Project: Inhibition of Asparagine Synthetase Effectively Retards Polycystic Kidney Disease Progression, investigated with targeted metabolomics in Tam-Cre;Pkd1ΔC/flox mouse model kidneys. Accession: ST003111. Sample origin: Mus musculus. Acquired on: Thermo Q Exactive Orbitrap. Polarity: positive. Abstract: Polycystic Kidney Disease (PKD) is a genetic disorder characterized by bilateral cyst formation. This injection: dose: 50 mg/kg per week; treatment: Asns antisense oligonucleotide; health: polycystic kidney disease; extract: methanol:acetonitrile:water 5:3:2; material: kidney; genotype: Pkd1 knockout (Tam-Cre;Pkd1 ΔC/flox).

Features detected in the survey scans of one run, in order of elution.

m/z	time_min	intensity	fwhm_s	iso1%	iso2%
136.062	2.27	5.3e4	12	-	-
587.366	2.28	5.5e5	1	80	-
493.353	2.28	2.2e5	2	52	-
589.844	2.28	2.1e5	1	83	-
593.442	2.28	1.8e5	4	72	-
681.791	2.28	1.5e5	2	-	-
495.831	2.28	1.1e5	2	-	-
698.119	2.28	6.9e4	2	-	-
234.097	2.28	5.3e4	7	-	-
565.353	2.28	8.0e5	1	66	-
471.340	2.28	3.6e5	1	48	-
567.831	2.28	2.3e5	2	77	-
571.931	2.28	1.8e5	3	-	-
251.128	2.28	1.3e5	1	-	-
321.263	2.28	1.1e5	2	-	-
667.116	2.28	9.8e4	2	193	-
711.142	2.28	8.7e4	2	86	-
281.165	2.28	8.6e4	1	-	-
683.778	2.28	7.5e4	1	-	-
668.768	2.28	7.1e4	2	-	-
422.348	2.28	7.0e4	2	-	-
408.293	2.28	6.9e4	3	-	-
378.322	2.28	6.0e4	2	-	-
669.437	2.28	5.6e4	1	-	-
853.555	2.28	5.4e4	3	-	-
100.063	2.29	4.1e5	1	-	-
100.040	2.29	2.7e5	2	-	-
449.327	2.29	2.7e5	2	54	-
117.066	2.29	1.9e5	5	-	-
652.441	2.29	1.6e5	2	77	-
473.818	2.29	1.5e5	1	-	-
451.805	2.29	1.4e5	2	45	-
67.042	2.29	7.9e4	16	-	-
543.340	2.29	7.6e5	1	64	-
545.818	2.29	4.4e5	1	42	-
99.014	2.29	1.4e5	5	-	-
637.765	2.29	1.4e5	2	102	-
573.907	2.29	9.1e4	3	-	-
421.725	2.29	8.8e4	10	-	-
629.672	2.29	5.7e4	2	-	-
